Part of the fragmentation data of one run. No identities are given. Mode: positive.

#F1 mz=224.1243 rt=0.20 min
<51.021, 999>
<53.037, 296>
<56.965, 134>
<65.036, 674>
<77.039, 774>
<78.045, 152>
<90.046, 67>
<91.053, 448>
<92.056, 265>
<102.043, 318>
<127.063, 126>

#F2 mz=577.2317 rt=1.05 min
<68.038, 95>
<94.013, 60>
<96.043, 399>
<122.041, 83>
<139.068, 999>
<140.075, 54>
<196.073, 150>
<197.075, 48>
<267.099, 41>

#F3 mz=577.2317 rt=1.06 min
<68.039, 173>
<74.982, 48>
<96.043, 534>
<122.043, 80>
<137.051, 100>
<139.067, 999>
<140.071, 69>
<148.056, 40>
<196.073, 178>
<197.074, 96>
<200.993, 41>
<239.108, 43>
<267.096, 105>
<273.040, 45>

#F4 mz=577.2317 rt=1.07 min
<68.039, 120>
<83.966, 100>
<86.084, 40>
<95.023, 93>
<96.043, 549>
<122.040, 146>
<137.046, 109>
<138.053, 41>
<139.067, 999>
<152.048, 90>
<196.069, 156>
<199.054, 49>
<201.000, 54>
<203.002, 112>
<221.101, 67>
<246.033, 93>
<267.097, 121>
<297.991, 67>
<324.907, 58>
<333.043, 42>
<432.973, 99>
<447.127, 41>

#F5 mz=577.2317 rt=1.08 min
<68.039, 72>
<96.044, 340>
<98.048, 87>
<121.015, 53>
<122.043, 181>
<139.066, 999>
<185.085, 57>
<196.069, 233>
<203.006, 45>
<267.091, 49>

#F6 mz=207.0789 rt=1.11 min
<50.009, 98>
<51.019, 305>
<52.944, 128>
<58.989, 793>
<60.000, 102>
<65.031, 883>
<66.026, 339>
<67.013, 81>
<70.059, 706>
<72.037, 98>
<77.031, 999>
<78.029, 353>
<79.046, 282>
<80.048, 125>
<89.026, 244>
<115.046, 179>
<126.033, 108>
<127.038, 299>

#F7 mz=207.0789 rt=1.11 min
<51.018, 162>
<51.932, 135>
<54.026, 373>
<55.014, 168>
<57.978, 621>
<58.987, 515>
<59.005, 476>
<65.029, 434>
<70.057, 406>
<75.013, 125>
<76.011, 338>
<77.029, 999>
<79.027, 76>
<90.036, 162>
<151.019, 119>

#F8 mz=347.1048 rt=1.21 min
<56.041, 49>
<66.025, 122>
<67.975, 93>
<77.029, 543>
<103.041, 82>
<107.035, 134>
<115.040, 42>
<119.031, 61>
<120.940, 41>
<121.046, 52>
<128.031, 132>
<130.050, 999>
<131.050, 108>
<132.063, 111>
<134.039, 85>
<144.029, 47>
<147.073, 61>
<167.042, 61>
<168.049, 55>
<190.009, 95>
<256.051, 99>
<257.058, 84>

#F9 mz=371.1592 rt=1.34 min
<55.045, 372>
<67.040, 999>
<77.022, 157>
<79.001, 324>
<95.066, 501>
<103.032, 171>
<107.014, 262>
<107.065, 204>
<115.029, 254>
<121.022, 150>
<128.030, 193>
<130.044, 160>
<131.023, 132>
<142.042, 178>
<152.035, 125>
<154.033, 159>
<159.054, 258>
<168.041, 382>
<169.034, 119>
<177.026, 136>
<181.021, 249>
<185.053, 184>

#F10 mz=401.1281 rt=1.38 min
<57.025, 460>
<58.987, 471>
<59.004, 431>
<59.042, 364>
<77.029, 660>
<83.035, 434>
<91.043, 740>
<92.041, 999>
<94.053, 539>
<105.057, 457>
<131.052, 601>
<132.050, 399>
<134.044, 654>
<160.052, 560>
<165.045, 369>
<169.053, 624>
<188.026, 407>
<188.039, 340>
<193.026, 485>
<214.089, 441>
<218.064, 444>
<220.071, 420>

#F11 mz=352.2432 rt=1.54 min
<91.043, 999>
<94.029, 513>
<104.035, 507>
<105.057, 440>
<106.051, 615>
<111.014, 416>
<117.043, 591>
<118.053, 330>
<121.050, 417>
<130.051, 466>
<135.073, 452>
<145.999, 352>
<147.081, 472>
<159.024, 393>
<159.077, 392>
<168.036, 524>
<169.062, 463>
<181.051, 460>
<182.076, 953>
<224.062, 365>
<232.018, 324>
<256.054, 500>

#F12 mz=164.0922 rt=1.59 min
<50.011, 271>
<51.017, 938>
<52.013, 390>
<53.008, 188>
<54.017, 163>
<55.013, 308>
<55.022, 251>
<55.929, 133>
<56.029, 301>
<63.016, 359>
<65.007, 274>
<66.017, 999>
<67.010, 153>
<67.021, 140>
<68.972, 132>
<74.007, 221>
<77.006, 212>
<77.029, 304>
<80.027, 176>
<86.004, 406>
<86.999, 134>
<94.028, 169>

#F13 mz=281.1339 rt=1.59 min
<55.013, 384>
<65.033, 359>
<77.029, 347>
<78.026, 120>
<89.029, 265>
<90.034, 181>
<91.046, 139>
<93.045, 158>
<113.027, 290>
<114.035, 284>
<115.042, 996>
<127.040, 329>
<128.036, 389>
<128.052, 149>
<135.040, 149>
<140.035, 999>
<141.053, 237>
<142.045, 160>
<167.044, 499>
<195.066, 254>
<205.051, 236>
<255.064, 210>

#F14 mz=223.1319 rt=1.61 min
<51.017, 581>
<53.032, 168>
<54.030, 112>
<55.010, 170>
<55.048, 77>
<58.056, 53>
<63.014, 55>
<65.031, 262>
<66.031, 124>
<67.979, 57>
<68.045, 113>
<77.030, 999>
<78.031, 209>
<91.044, 284>
<92.967, 76>
<93.047, 90>
<95.055, 79>
<114.030, 56>
<116.048, 86>
<125.021, 115>
<140.037, 55>
<181.051, 105>

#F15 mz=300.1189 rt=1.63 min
<52.995, 236>
<68.041, 161>
<68.988, 211>
<77.027, 999>
<81.060, 241>
<82.027, 166>
<85.956, 128>
<90.032, 132>
<103.047, 146>
<105.028, 156>
<131.029, 224>
<131.052, 177>
<132.033, 260>
<133.030, 180>
<145.060, 207>
<147.033, 136>
<155.051, 237>
<169.057, 196>
<185.085, 214>
<212.988, 155>
<242.053, 190>
<251.038, 195>

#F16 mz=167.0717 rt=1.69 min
<50.013, 208>
<51.022, 472>
<61.007, 124>
<62.016, 380>
<63.022, 999>
<64.025, 204>
<65.038, 286>
<74.016, 198>
<75.020, 84>
<86.017, 211>
<87.024, 219>
<88.017, 146>
<88.030, 244>
<89.038, 724>
<99.021, 69>
<110.014, 129>
<111.027, 76>
<113.036, 201>
<138.005, 77>
<138.046, 68>
<139.051, 207>
<140.047, 67>

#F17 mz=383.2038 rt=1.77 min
<55.011, 557>
<55.048, 540>
<56.052, 327>
<57.061, 537>
<70.999, 390>
<77.027, 352>
<79.043, 999>
<80.038, 292>
<91.043, 635>
<101.012, 411>
<103.041, 326>
<117.039, 578>
<120.068, 673>
<121.068, 852>
<127.036, 330>
<129.049, 341>
<147.043, 649>
<164.075, 378>
<196.042, 567>
<244.031, 312>
<260.056, 306>
<261.089, 293>

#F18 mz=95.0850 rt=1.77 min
<56.933, 272>
<60.999, 999>
<62.006, 95>

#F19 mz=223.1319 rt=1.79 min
<51.017, 461>
<53.031, 127>
<55.012, 209>
<55.047, 53>
<56.050, 40>
<63.016, 58>
<65.031, 235>
<67.046, 60>
<77.030, 999>
<78.034, 229>
<79.048, 83>
<91.010, 58>
<91.044, 264>
<92.046, 60>
<93.060, 112>
<102.029, 63>
<127.034, 73>
<128.045, 86>

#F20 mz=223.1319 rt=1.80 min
<51.017, 460>
<52.020, 66>
<53.032, 160>
<55.012, 344>
<55.045, 53>
<63.015, 49>
<65.031, 256>
<68.988, 131>
<72.926, 44>
<77.030, 999>
<78.033, 354>
<79.045, 145>
<91.044, 363>
<92.046, 40>
<93.057, 57>
<115.044, 61>
<126.046, 41>
<150.025, 44>

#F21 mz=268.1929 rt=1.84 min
<51.018, 294>
<53.032, 141>
<65.033, 137>
<66.038, 213>
<77.031, 656>
<80.041, 473>
<91.047, 331>
<93.049, 110>
<106.052, 118>
<107.049, 572>
<115.042, 126>
<117.043, 401>
<118.052, 683>
<128.048, 189>
<129.053, 125>
<139.038, 172>
<156.062, 122>
<166.045, 168>
<167.056, 999>
<168.061, 879>
<169.067, 124>
<182.065, 193>

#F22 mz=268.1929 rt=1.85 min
<51.017, 278>
<53.032, 180>
<66.038, 397>
<77.031, 549>
<80.040, 327>
<91.044, 546>
<92.047, 137>
<93.046, 140>
<106.052, 156>
<107.047, 433>
<117.045, 244>
<118.051, 475>
<119.054, 266>
<128.046, 197>
<129.054, 144>
<139.036, 249>
<141.038, 142>
<166.043, 368>
<167.055, 999>
<168.058, 579>
<169.064, 166>
<182.075, 147>

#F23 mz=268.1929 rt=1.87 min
<51.017, 273>
<65.031, 281>
<66.039, 268>
<77.030, 565>
<79.048, 190>
<80.038, 312>
<91.044, 442>
<92.047, 148>
<107.045, 188>
<117.042, 314>
<118.050, 999>
<119.050, 161>
<128.044, 304>
<129.055, 113>
<154.045, 245>
<166.047, 177>
<167.053, 789>
<168.061, 515>
<169.064, 196>
<180.052, 144>
<182.069, 124>
<183.067, 177>

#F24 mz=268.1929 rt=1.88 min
<51.017, 321>
<53.032, 152>
<65.033, 322>
<66.040, 335>
<77.030, 871>
<80.039, 495>
<91.043, 636>
<92.044, 173>
<93.046, 295>
<117.046, 275>
<118.052, 759>
<128.050, 301>
<133.060, 149>
<139.037, 258>
<141.052, 203>
<143.060, 177>
<154.047, 177>
<167.055, 999>
<168.059, 912>
<169.063, 203>
<182.071, 162>
<183.069, 182>

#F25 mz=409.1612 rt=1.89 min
<57.025, 148>
<66.025, 514>
<69.060, 363>
<70.060, 85>
<79.044, 999>
<91.041, 90>
<105.015, 169>
<105.053, 108>
<109.052, 113>
<118.048, 86>
<135.045, 250>
<158.045, 161>
<166.047, 110>
<167.006, 200>
<167.050, 212>
<186.102, 560>
<191.044, 359>
<195.065, 199>
<219.065, 270>
<237.012, 428>
<253.040, 116>
<267.067, 154>

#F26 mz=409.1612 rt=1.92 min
<54.027, 544>
<57.028, 91>
<97.053, 88>
<109.024, 339>
<117.044, 382>
<123.067, 54>
<128.048, 258>
<142.038, 450>
<159.071, 610>
<167.038, 999>
<207.056, 669>
<280.078, 72>

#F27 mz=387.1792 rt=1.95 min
<51.017, 60>
<69.024, 41>
<77.030, 493>
<79.046, 455>
<91.045, 124>
<103.043, 244>
<105.058, 999>
<106.062, 128>

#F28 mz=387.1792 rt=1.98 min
<77.030, 401>
<79.045, 418>
<80.046, 49>
<88.015, 49>
<91.044, 68>
<103.042, 229>
<105.059, 999>
<106.061, 98>

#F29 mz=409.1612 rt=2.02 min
<59.040, 999>
<65.033, 591>
<168.045, 381>
<193.075, 299>
<249.719, 41>
<259.066, 493>

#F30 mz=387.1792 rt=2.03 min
<51.017, 61>
<77.030, 409>
<79.045, 262>
<103.042, 168>
<105.058, 999>
<106.060, 55>

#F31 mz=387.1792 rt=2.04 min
<77.031, 440>
<78.034, 67>
<79.045, 259>
<103.044, 192>
<104.047, 45>
<105.058, 999>
<106.061, 83>

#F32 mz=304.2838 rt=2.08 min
<55.048, 57>
<56.043, 799>
<57.063, 338>
<58.058, 53>
<69.062, 117>
<74.050, 456>
<88.066, 999>
<90.044, 155>
<103.047, 125>
<120.062, 136>

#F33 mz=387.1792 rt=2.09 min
<65.031, 49>
<77.030, 409>
<79.046, 431>
<91.047, 67>
<103.042, 147>
<105.059, 999>
<106.061, 123>

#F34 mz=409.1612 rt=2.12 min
<55.010, 322>
<55.048, 516>
<57.025, 220>
<67.046, 999>
<69.037, 430>
<69.061, 517>
<72.034, 322>
<80.058, 988>
<95.075, 798>
<156.029, 322>
<167.049, 265>
<169.060, 503>
<170.051, 262>
<182.044, 341>
<193.058, 530>
<193.111, 552>
<212.073, 415>
<243.074, 338>
<251.912, 154>
<289.116, 352>
<295.083, 376>
<325.891, 364>

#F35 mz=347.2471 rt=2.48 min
<65.048, 194>
<77.051, 217>
<82.077, 101>
<91.069, 684>
<105.087, 178>
<115.070, 237>
<117.076, 978>
<118.086, 634>
<130.086, 431>
<131.093, 369>
<132.102, 603>
<133.108, 104>
<143.095, 125>
<144.105, 960>
<145.111, 215>
<147.115, 121>
<158.123, 999>
<159.125, 281>
<180.104, 138>
<219.123, 134>
<301.214, 140>
<316.244, 105>

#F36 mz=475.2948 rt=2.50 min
<51.029, 40>
<55.063, 61>
<57.080, 999>
<77.051, 280>
<78.054, 72>
<91.071, 147>
<95.065, 125>
<104.078, 40>
<105.087, 78>
<147.144, 40>
<152.086, 68>
<153.096, 71>
<175.045, 99>
<216.058, 54>
<233.074, 43>
<251.086, 133>
<252.092, 52>

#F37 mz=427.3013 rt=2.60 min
<55.056, 991>
<69.032, 740>
<70.070, 585>
<77.035, 356>
<83.067, 836>
<106.064, 463>
<122.089, 824>
<137.044, 999>
<152.060, 399>
<157.096, 500>
<207.090, 928>
<275.150, 143>
<297.899, 46>
<313.748, 72>
<353.168, 183>

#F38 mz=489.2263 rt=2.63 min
<77.030, 117>
<79.045, 107>
<91.045, 68>
<103.042, 62>
<105.059, 999>
<106.061, 66>
<119.035, 57>

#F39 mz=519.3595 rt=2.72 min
<57.069, 44>
<91.053, 53>
<106.064, 52>
<117.057, 60>
<118.064, 261>
<130.063, 59>
<131.072, 49>
<132.080, 616>
<133.081, 103>
<134.094, 54>
<144.080, 196>
<145.087, 144>
<146.095, 83>
<158.095, 140>
<159.103, 167>
<174.127, 999>
<175.127, 73>

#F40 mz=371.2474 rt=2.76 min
<67.054, 50>
<106.070, 48>
<117.051, 56>
<156.082, 41>
<157.087, 403>
<158.092, 105>
<167.070, 68>
<168.084, 46>
<170.100, 46>
<182.095, 209>
<184.112, 141>
<198.118, 83>
<325.161, 84>
<339.184, 999>
<340.183, 479>
<341.195, 67>
<342.191, 62>

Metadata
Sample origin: Antarctic bacteria
MS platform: Agilent QTOF
Medium: ISP2
Study: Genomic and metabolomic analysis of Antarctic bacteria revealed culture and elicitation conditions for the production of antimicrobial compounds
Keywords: Metabolome, Antarctic, Bacteria
MassIVE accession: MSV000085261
